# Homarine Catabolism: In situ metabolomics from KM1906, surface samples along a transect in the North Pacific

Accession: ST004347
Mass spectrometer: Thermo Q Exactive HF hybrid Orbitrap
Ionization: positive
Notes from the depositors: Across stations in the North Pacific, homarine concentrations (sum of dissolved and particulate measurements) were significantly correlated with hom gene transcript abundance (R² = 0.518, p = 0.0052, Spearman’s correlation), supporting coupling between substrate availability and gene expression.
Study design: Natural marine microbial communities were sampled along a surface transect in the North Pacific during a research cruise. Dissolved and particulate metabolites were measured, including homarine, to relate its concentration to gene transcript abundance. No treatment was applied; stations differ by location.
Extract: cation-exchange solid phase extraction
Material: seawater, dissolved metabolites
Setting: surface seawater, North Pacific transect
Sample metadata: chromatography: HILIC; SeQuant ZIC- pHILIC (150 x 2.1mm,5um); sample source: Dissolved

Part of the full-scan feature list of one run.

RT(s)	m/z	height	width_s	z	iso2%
234	125.096	2.0e4	20	-	-
234	127.076	1.6e4	9	-	-
234	166.080	1.6e4	8	-	-
235	182.118	5.4e4	10	-	-
236	160.023	1.9e4	39	-	-
236	173.092	1.9e4	27	-	-
236	202.217	1.5e4	11	-	-
237	118.123	7.3e4	38	-	-
237	93.045	5.6e4	23	-	-
237	166.050	4.2e4	49	-	-
237	165.066	2.1e4	44	-	-
237	159.158	1.9e4	18	-	-
237	413.052	1.7e4	28	-	-
237	95.019	1.7e4	77	-	-
237	234.134	1.6e4	9	-	-
237	155.082	1.6e4	30	-	-
238	388.212	2.6e4	123	-	-
238	184.109	1.5e4	19	-	-
239	175.050	2.4e4	49	-	-
239	288.254	1.7e4	10	-	-
239	447.348	1.7e4	30	-	-
239	125.083	1.6e4	20	-	-
240	382.878	2.1e4	84	-	-
241	198.113	1.6e4	19	-	-
241	192.123	1.5e4	23	-	-
241	148.087	1.5e4	14	-	-
242	199.049	2.1e4	87	-	-
242	251.223	1.6e4	14	-	-
242	240.233	1.6e4	7	-	-
242	306.182	1.5e4	10	-	-
243	383.115	2.2e4	12	-	-
243	113.060	1.7e4	18	-	-
244	322.911	2.6e4	36	-	-
245	338.057	5.0e4	10	-	-
245	226.211	1.7e4	32	-	-
245	167.082	1.7e4	10	-	-
245	97.051	1.7e4	9	-	-
246	288.014	2.2e4	92	-	-
247	197.129	1.8e4	9	-	-
247	104.037	1.7e4	27	-	-
247	126.055	1.6e4	27	-	-
247	259.170	1.6e4	6	-	-
248	101.072	4.9e4	68	-	-
248	151.097	2.5e4	43	-	-
248	227.310	1.9e4	17	-	-
248	467.120	1.8e4	71	-	-
248	334.311	1.8e4	20	-	-
248	184.038	1.7e4	27	-	-
248	88.022	1.7e4	22	-	-
248	101.080	1.6e4	11	-	-
248	356.280	2.0e4	25	-	-
248	168.158	1.9e4	57	-	-
248	340.349	1.8e4	25	-	-
248	437.346	1.5e4	28	-	-
249	146.081	6.7e4	30	-	-
249	189.149	1.6e4	58	-	-
249	246.055	1.5e4	14	-	-
250	210.029	1.7e4	20	-	-
251	117.066	1.8e4	33	-	-
252	284.295	1.6e4	23	-	-
253	318.301	2.2e4	119	-	-
253	65.027	1.7e4	6	-	-
253	102.067	1.7e4	13	-	-
254	172.134	1.7e4	5	-	-
255	208.191	1.7e4	11	-	-
256	112.051	3.4e4	30	-	-
256	137.069	2.2e4	21	-	-
256	399.395	1.7e4	14	-	-
256	134.064	1.6e4	39	-	-
256	140.082	1.5e4	20	-	-
256	187.051	1.5e4	7	-	-
257	218.212	1.7e4	16	-	-
257	198.149	1.7e4	16	-	-
257	225.124	1.6e4	19	-	-
258	148.040	2.4e4	51	-	-
258	246.243	1.9e4	65	-	-
258	359.205	1.6e4	12	-	-
259	422.870	1.8e4	25	-	-
259	227.314	1.6e4	12	-	-
260	278.212	1.7e4	7	-	-
261	497.971	1.6e4	20	-	-
261	148.035	1.5e4	23	-	-
262	152.071	1.8e4	15	-	-
262	135.056	1.7e4	27	-	-
263	112.040	3.1e4	20	-	-
263	180.102	1.9e4	81	-	-
263	167.107	1.8e4	37	-	-
263	200.071	1.7e4	16	-	-
263	125.096	1.7e4	6	-	-
263	401.888	2.0e4	40	-	-
263	319.055	1.8e4	41	-	-
263	381.385	1.5e4	6	-	-
264	383.154	8.0e4	33	1	-
264	170.045	2.6e4	28	-	-
264	208.181	2.4e4	98	-	-
265	318.028	4.2e4	173	-	-
265	196.091	2.5e4	16	-	-
265	355.935	2.0e4	11	-	-
265	211.200	1.9e4	22	-	-
265	78.956	1.6e4	49	-	-
